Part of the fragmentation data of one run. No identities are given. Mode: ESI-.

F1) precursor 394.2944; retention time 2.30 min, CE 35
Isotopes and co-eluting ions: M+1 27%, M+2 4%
70.448; 25 | 84.247; 25 | 86.183; 27 | 90.622; 27 | 121.387; 26 | 173.401; 81 | 173.411; 100 | 245.651; 28 | 312.666; 27

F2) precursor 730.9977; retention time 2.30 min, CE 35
134.988; 100 | 288.946; 9 | 310.725; 11 | 462.288; 29 | 552.338; 13 | 594.386; 17 | 684.437; 28

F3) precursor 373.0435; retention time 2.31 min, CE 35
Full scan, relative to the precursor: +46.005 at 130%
65.937; 32 | 146.960; 29 | 172.786; 29 | 195.149; 29 | 327.233; 52 | 327.289; 100 | 365.356; 28

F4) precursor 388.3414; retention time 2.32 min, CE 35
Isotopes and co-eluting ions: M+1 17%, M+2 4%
69.936; 39 | 78.892; 39 | 89.024; 100 | 101.970; 37 | 129.991; 38 | 147.163; 35 | 148.157; 40 | 168.959; 38 | 177.009; 44 | 177.951; 40 | 223.181; 47 | 256.733; 38

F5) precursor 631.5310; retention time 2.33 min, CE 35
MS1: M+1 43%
106.971; 7 | 118.035; 6 | 253.252; 12 | 299.258; 100 | 450.984; 7

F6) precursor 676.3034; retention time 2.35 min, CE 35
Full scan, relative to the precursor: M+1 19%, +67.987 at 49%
112.985; 100 | 143.812; 9 | 180.972; 12 | 525.564; 10 | 537.387; 9 | 614.467; 8

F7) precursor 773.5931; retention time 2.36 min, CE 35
95.973; 35 | 113.014; 43 | 123.970; 75 | 136.141; 45 | 190.122; 59 | 218.848; 62 | 252.801; 56 | 286.843; 67 | 289.271; 57 | 327.231; 74 | 410.394; 70 | 431.163; 84 | 487.302; 81 | 536.464; 68 | 595.384; 99 | 709.428; 100

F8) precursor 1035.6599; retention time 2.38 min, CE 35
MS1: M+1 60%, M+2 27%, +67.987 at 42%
168.138; 4 | 255.231; 96 | 399.833; 5 | 413.395; 5 | 450.459; 5 | 480.308; 100 | 540.328; 20

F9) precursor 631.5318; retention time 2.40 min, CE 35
78.963; 26 | 95.951; 26 | 199.169; 49 | 246.147; 28 | 299.258; 100 | 326.749; 28

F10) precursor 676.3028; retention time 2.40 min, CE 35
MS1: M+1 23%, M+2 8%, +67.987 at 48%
112.985; 100 | 180.972; 15

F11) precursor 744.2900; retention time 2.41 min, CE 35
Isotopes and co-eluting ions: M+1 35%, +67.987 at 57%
112.985; 100 | 124.878; 5 | 155.203; 7 | 164.140; 5 | 164.818; 5 | 180.972; 16 | 184.892; 6 | 195.069; 6 | 224.967; 6 | 248.959; 20 | 288.130; 6 | 344.791; 7

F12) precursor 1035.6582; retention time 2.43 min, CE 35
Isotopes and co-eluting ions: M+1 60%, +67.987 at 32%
224.068; 4 | 255.232; 88 | 480.307; 100 | 540.329; 20

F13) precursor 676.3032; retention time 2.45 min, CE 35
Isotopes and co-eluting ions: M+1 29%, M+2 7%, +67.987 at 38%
112.985; 100 | 180.972; 14 | 255.232; 6

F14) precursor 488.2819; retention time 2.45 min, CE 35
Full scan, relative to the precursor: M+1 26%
92.001; 4 | 123.837; 4 | 241.164; 4 | 252.905; 5 | 303.231; 100 | 359.065; 5 | 409.978; 5 | 457.296; 5 | 488.287; 8

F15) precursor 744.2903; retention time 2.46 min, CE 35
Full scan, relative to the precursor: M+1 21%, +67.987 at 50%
112.985; 100 | 164.907; 9 | 180.972; 9 | 217.860; 9 | 221.107; 10 | 225.879; 10 | 248.959; 25 | 280.230; 11 | 340.738; 11 | 354.989; 11 | 586.820; 11 | 630.023; 12 | 715.191; 11

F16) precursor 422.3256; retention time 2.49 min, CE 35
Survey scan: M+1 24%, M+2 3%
119.853; 14 | 190.024; 13 | 244.009; 100 | 262.021; 14 | 328.910; 14 | 376.106; 46

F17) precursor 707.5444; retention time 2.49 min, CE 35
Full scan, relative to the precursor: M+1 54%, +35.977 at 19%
124.045; 6 | 135.933; 6 | 303.234; 100 | 330.979; 6 | 332.075; 6 | 440.401; 6 | 500.015; 7 | 501.131; 7 | 525.379; 6 | 552.855; 6

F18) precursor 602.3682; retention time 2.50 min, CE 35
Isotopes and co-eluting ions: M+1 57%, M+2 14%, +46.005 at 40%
90.914; 7 | 98.957; 8 | 178.034; 9 | 180.002; 8 | 294.272; 8 | 303.232; 100

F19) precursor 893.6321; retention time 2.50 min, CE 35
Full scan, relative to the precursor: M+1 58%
116.058; 5 | 119.870; 4 | 150.809; 5 | 171.101; 5 | 181.122; 8 | 190.184; 6 | 225.112; 9 | 243.122; 12 | 281.247; 24 | 382.277; 7 | 504.962; 6 | 566.960; 6 | 616.355; 7 | 617.359; 8 | 629.388; 7 | 756.612; 7 | 833.534; 9 | 893.631; 100

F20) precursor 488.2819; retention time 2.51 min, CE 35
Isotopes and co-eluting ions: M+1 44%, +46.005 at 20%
78.111; 5 | 124.018; 5 | 124.045; 6 | 203.252; 5 | 259.242; 6 | 303.231; 100 | 349.350; 5 | 456.361; 6

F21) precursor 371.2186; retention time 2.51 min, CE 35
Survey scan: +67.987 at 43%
62.035; 24 | 124.030; 27 | 186.915; 26 | 254.728; 22 | 303.232; 100 | 371.219; 36

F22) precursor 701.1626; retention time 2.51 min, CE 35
91.022; 64 | 123.104; 31 | 161.067; 37 | 165.041; 41 | 223.029; 90 | 239.060; 41 | 253.218; 85 | 323.117; 31 | 329.249; 41 | 655.424; 100 | 667.162; 33 | 683.855; 28

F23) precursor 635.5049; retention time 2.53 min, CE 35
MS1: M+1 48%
112.985; 22 | 169.828; 6 | 222.118; 7 | 303.231; 100 | 460.219; 7 | 567.348; 9 | 589.434; 7

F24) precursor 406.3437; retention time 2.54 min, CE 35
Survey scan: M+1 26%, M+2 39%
80.965; 57 | 146.908; 35 | 186.136; 39 | 225.948; 38 | 322.776; 40 | 332.268; 100

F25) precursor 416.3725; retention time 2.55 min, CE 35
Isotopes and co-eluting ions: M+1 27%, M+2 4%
84.009; 100 | 190.203; 98 | 217.992; 92 | 373.022; 94

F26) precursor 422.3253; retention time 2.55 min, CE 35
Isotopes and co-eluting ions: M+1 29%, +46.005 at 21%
89.024; 24 | 143.937; 25 | 150.110; 22 | 244.009; 100 | 282.720; 22 | 376.105; 91 | 377.680; 24

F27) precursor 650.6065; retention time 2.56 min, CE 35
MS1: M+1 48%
279.232; 100

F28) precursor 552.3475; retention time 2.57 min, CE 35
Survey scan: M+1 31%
112.985; 100 | 180.972; 10 | 253.217; 5

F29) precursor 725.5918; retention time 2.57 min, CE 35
125.097; 6 | 132.143; 5 | 238.977; 6 | 255.233; 13 | 261.163; 6 | 279.233; 100 | 351.741; 5 | 377.168; 5 | 443.859; 5

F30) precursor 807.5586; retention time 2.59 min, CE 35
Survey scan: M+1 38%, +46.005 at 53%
125.096; 17 | 165.040; 15 | 187.096; 9 | 196.036; 11 | 218.150; 7 | 225.007; 11 | 239.237; 12 | 255.231; 12 | 299.024; 11 | 326.233; 8 | 344.004; 8 | 425.227; 9 | 436.281; 100 | 458.681; 8 | 629.325; 10 | 761.420; 20 | 789.553; 9 | 807.560; 55

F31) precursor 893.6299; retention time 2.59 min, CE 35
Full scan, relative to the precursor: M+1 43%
131.932; 7 | 178.046; 8 | 225.112; 17 | 281.246; 17 | 328.694; 10 | 378.125; 8 | 431.489; 10 | 510.929; 10 | 568.966; 9 | 581.405; 12 | 671.110; 9 | 700.325; 9 | 889.864; 11 | 893.631; 100

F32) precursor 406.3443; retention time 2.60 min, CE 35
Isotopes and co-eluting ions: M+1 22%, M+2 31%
97.970; 33 | 119.095; 36 | 123.982; 38 | 192.997; 42 | 211.071; 36 | 332.268; 100 | 402.240; 36

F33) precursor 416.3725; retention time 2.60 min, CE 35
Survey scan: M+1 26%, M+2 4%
68.098; 92 | 80.887; 99 | 183.824; 88 | 213.841; 100

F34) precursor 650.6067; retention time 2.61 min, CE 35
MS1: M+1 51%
279.232; 100

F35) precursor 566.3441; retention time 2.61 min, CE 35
159.053; 5 | 224.068; 8 | 281.247; 100 | 422.362; 5 | 439.020; 5 | 467.499; 5 | 500.682; 5 | 506.323; 75 | 520.234; 7

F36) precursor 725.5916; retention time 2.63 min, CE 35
126.889; 12 | 132.843; 12 | 136.070; 10 | 137.938; 12 | 143.853; 10 | 157.153; 13 | 213.237; 13 | 219.064; 11 | 265.223; 12 | 279.233; 100 | 288.012; 11 | 293.213; 15 | 311.133; 14 | 352.096; 12 | 408.867; 12 | 511.966; 13 | 705.005; 12

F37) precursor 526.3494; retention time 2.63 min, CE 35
78.959; 5 | 125.097; 25 | 126.100; 9 | 168.042; 6 | 187.097; 12 | 188.100; 5 | 243.123; 6 | 261.133; 6 | 262.137; 6 | 281.247; 19 | 282.251; 30 | 377.245; 8 | 466.329; 100

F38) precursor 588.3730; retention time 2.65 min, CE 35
89.103; 72 | 109.073; 82 | 299.850; 77 | 360.430; 86 | 378.333; 78 | 378.428; 80 | 381.962; 80 | 390.217; 77 | 391.332; 78 | 559.400; 100

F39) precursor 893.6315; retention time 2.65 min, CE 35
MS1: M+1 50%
104.122; 8 | 109.047; 7 | 115.854; 8 | 140.993; 10 | 144.903; 9 | 147.176; 10 | 163.109; 12 | 183.044; 11 | 208.243; 12 | 225.112; 15 | 281.248; 17 | 283.263; 17 | 299.714; 12 | 345.285; 12 | 735.047; 19 | 861.107; 16 | 880.483; 13 | 893.629; 100

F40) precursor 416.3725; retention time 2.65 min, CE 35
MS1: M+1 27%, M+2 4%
69.709; 10 | 84.008; 45 | 86.412; 11 | 101.707; 11 | 173.408; 100 | 177.164; 12 | 245.758; 13

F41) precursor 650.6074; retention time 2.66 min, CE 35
97.115; 23 | 123.985; 32 | 130.007; 20 | 174.955; 31 | 248.844; 22 | 279.232; 100 | 296.252; 21 | 309.331; 22 | 325.892; 25 | 397.110; 20 | 419.351; 52 | 420.354; 33 | 421.357; 37 | 521.280; 23 | 551.423; 22 | 607.386; 23

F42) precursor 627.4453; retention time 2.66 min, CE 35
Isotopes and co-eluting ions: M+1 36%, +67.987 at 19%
84.911; 17 | 111.081; 40 | 125.096; 59 | 155.057; 17 | 255.232; 64 | 281.250; 16 | 365.258; 18 | 413.356; 16 | 440.867; 18 | 573.445; 19 | 601.381; 18 | 622.637; 21 | 627.445; 100

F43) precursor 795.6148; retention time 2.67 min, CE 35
109.115; 4 | 124.004; 6 | 191.047; 7 | 204.142; 6 | 298.957; 8 | 336.835; 7 | 377.419; 8 | 419.351; 100 | 483.414; 8 | 579.432; 10 | 760.176; 9

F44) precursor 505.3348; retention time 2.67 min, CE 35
162.120; 67 | 228.151; 66 | 287.951; 64 | 391.956; 59 | 505.330; 100

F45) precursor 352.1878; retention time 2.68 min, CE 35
68.927; 65 | 134.023; 68 | 159.949; 71 | 190.068; 58 | 306.251; 80 | 316.877; 74 | 325.895; 100

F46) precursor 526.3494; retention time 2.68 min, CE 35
78.958; 6 | 125.096; 26 | 126.100; 6 | 168.042; 5 | 187.097; 13 | 188.100; 6 | 243.122; 6 | 261.133; 6 | 262.137; 5 | 281.247; 21 | 282.251; 29 | 377.244; 8 | 466.328; 100

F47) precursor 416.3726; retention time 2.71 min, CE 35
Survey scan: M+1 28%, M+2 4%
94.861; 79 | 112.985; 92 | 123.987; 99 | 128.912; 96 | 153.822; 88 | 156.920; 93 | 170.889; 81 | 386.313; 100

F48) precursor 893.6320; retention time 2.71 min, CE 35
93.056; 15 | 118.952; 21 | 120.870; 22 | 124.012; 23 | 181.207; 24 | 191.900; 24 | 283.263; 32 | 288.070; 25 | 656.421; 32 | 843.406; 28 | 893.629; 100

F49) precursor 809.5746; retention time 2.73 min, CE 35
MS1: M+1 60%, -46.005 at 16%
97.065; 6 | 101.092; 3 | 125.097; 10 | 161.859; 5 | 172.796; 5 | 246.925; 5 | 255.232; 8 | 266.169; 5 | 281.248; 6 | 314.950; 6 | 317.693; 6 | 329.232; 5 | 764.760; 7 | 809.575; 100

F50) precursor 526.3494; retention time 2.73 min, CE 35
78.958; 11 | 125.096; 22 | 187.097; 13 | 188.100; 4 | 212.120; 4 | 244.126; 4 | 261.134; 5 | 262.137; 5 | 281.247; 18 | 282.251; 30 | 321.239; 5 | 377.246; 6 | 438.785; 5 | 466.328; 100

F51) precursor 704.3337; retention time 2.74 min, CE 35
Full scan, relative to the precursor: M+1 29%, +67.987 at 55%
112.986; 100 | 119.149; 10 | 123.023; 10 | 123.914; 12 | 167.834; 12 | 180.973; 11 | 214.778; 9 | 260.754; 10 | 340.870; 9

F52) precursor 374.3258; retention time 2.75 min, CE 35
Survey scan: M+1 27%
66.061; 84 | 103.009; 92 | 144.829; 95 | 202.232; 92 | 243.077; 87 | 308.938; 97 | 362.656; 100

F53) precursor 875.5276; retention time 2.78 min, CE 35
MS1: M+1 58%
95.033; 4 | 96.932; 5 | 97.082; 5 | 101.058; 5 | 111.120; 5 | 142.036; 5 | 192.245; 8 | 237.112; 8 | 332.658; 8 | 410.026; 8 | 503.654; 7 | 615.353; 19 | 854.125; 9 | 875.526; 100

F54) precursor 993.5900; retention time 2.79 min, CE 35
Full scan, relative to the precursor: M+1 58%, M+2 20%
143.914; 6 | 221.154; 7 | 277.180; 17 | 278.112; 7 | 367.894; 7 | 373.928; 7 | 375.941; 7 | 392.844; 7 | 395.242; 100 | 427.705; 7 | 469.546; 6 | 534.470; 7 | 911.701; 8

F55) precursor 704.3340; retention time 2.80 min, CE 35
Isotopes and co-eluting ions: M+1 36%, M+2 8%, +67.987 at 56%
112.986; 100 | 180.973; 14 | 283.265; 6 | 508.344; 6

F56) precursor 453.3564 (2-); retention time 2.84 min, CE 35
112.985; 21 | 127.112; 6 | 147.291; 6 | 147.299; 6 | 147.309; 14 | 147.320; 9 | 147.329; 8 | 147.338; 6 | 173.401; 7 | 173.410; 20 | 180.972; 9 | 248.898; 11 | 248.959; 13 | 255.231; 10 | 259.689; 6 | 281.247; 100 | 316.885; 9 | 385.188; 7

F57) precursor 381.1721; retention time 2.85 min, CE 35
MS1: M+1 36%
84.938; 4 | 99.925; 12 | 100.933; 7 | 115.920; 4 | 116.928; 40 | 337.183; 3 | 351.161; 2 | 369.173; 2 | 381.172; 100

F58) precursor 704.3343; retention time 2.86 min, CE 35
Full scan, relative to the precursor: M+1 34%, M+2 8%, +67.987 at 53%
112.986; 100 | 180.973; 14 | 486.120; 5 | 508.342; 6 | 536.707; 4 | 663.107; 4

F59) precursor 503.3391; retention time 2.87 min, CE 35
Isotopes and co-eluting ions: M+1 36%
79.957; 8 | 221.084; 100 | 281.247; 5 | 459.383; 5

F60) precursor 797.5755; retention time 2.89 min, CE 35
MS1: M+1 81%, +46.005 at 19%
111.081; 13 | 123.963; 11 | 158.975; 11 | 202.821; 11 | 255.232; 22 | 281.245; 12 | 283.971; 11 | 310.074; 10 | 331.366; 11 | 346.809; 12 | 465.303; 19 | 606.276; 12 | 659.753; 13 | 797.574; 100

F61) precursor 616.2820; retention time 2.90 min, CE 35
281.248; 5 | 282.251; 6 | 283.263; 27 | 375.237; 17 | 462.285; 15 | 480.297; 100 | 548.295; 11 | 554.313; 7 | 570.345; 70

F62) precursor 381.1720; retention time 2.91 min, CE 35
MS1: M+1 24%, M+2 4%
84.938; 4 | 99.925; 11 | 100.933; 8 | 115.920; 4 | 116.928; 40 | 337.182; 3 | 363.162; 2 | 369.172; 2 | 381.172; 100

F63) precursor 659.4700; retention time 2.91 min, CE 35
227.201; 9 | 375.236; 6 | 376.239; 7 | 463.287; 11 | 480.295; 37 | 481.298; 100 | 613.394; 86

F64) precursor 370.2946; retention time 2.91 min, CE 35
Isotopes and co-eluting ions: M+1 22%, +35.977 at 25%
84.888; 89 | 106.955; 83 | 116.117; 86 | 134.104; 76 | 234.210; 90 | 362.378; 100

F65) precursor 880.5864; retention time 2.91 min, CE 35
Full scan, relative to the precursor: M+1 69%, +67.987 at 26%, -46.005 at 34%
283.263; 23 | 329.232; 33 | 342.838; 4 | 812.594; 8 | 820.568; 100 | 841.851; 5

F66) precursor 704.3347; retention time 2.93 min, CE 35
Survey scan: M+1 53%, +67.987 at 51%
112.986; 100 | 229.814; 31 | 255.233; 34 | 410.411; 30

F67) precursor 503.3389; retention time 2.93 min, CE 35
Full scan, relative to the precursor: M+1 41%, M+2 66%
106.946; 17 | 139.818; 19 | 143.128; 19 | 191.099; 16 | 221.084; 100 | 347.674; 18

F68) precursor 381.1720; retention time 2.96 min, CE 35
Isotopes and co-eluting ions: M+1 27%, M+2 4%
78.892; 2 | 84.938; 4 | 99.925; 14 | 100.933; 7 | 115.920; 6 | 116.928; 45 | 126.916; 2 | 176.899; 3 | 244.887; 3 | 249.722; 2 | 266.998; 2 | 335.078; 2 | 337.182; 4 | 351.160; 3 | 381.172; 100

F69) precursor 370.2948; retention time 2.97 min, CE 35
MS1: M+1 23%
112.985; 100 | 115.996; 50 | 141.890; 51 | 164.119; 46 | 197.954; 46 | 214.085; 50 | 226.073; 47 | 265.058; 50 | 319.213; 45 | 358.411; 45

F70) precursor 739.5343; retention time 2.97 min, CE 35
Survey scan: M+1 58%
99.003; 20 | 125.097; 49 | 128.161; 26 | 141.160; 39 | 152.182; 38 | 235.853; 39 | 281.247; 86 | 301.194; 39 | 324.657; 42 | 405.399; 39 | 494.030; 40 | 564.848; 47 | 630.872; 40 | 640.027; 45 | 679.476; 100 | 681.014; 41 | 721.511; 45 | 739.532; 88

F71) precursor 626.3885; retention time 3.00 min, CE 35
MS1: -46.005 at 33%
111.146; 67 | 118.941; 74 | 141.075; 58 | 143.869; 56 | 188.035; 55 | 197.117; 54 | 201.972; 53 | 202.862; 48 | 279.150; 65 | 281.247; 62 | 358.992; 100 | 373.071; 72 | 396.945; 60 | 478.124; 65

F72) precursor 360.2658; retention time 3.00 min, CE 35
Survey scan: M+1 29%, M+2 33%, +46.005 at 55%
77.932; 92 | 87.025; 98 | 118.042; 91 | 272.935; 100

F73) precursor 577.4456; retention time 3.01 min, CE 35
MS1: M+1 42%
174.955; 14 | 183.138; 42 | 225.021; 8 | 233.834; 9 | 263.165; 11 | 304.911; 11 | 352.361; 8 | 393.299; 12 | 573.349; 9 | 577.446; 100

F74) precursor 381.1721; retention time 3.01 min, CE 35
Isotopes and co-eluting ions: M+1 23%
71.972; 16 | 116.928; 41 | 137.023; 15 | 152.178; 15 | 176.983; 19 | 205.927; 19 | 244.886; 18 | 381.172; 100

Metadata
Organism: Homo sapiens
Acquired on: Obitrap ID-X Tribrid
This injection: method: HILIC, negative ESI, metabolomics; decomposition stage: Fresh; material: tibial bone; time: 2-10 days (fresh, pre-placement); clinical group: deceased body donor
Dataset: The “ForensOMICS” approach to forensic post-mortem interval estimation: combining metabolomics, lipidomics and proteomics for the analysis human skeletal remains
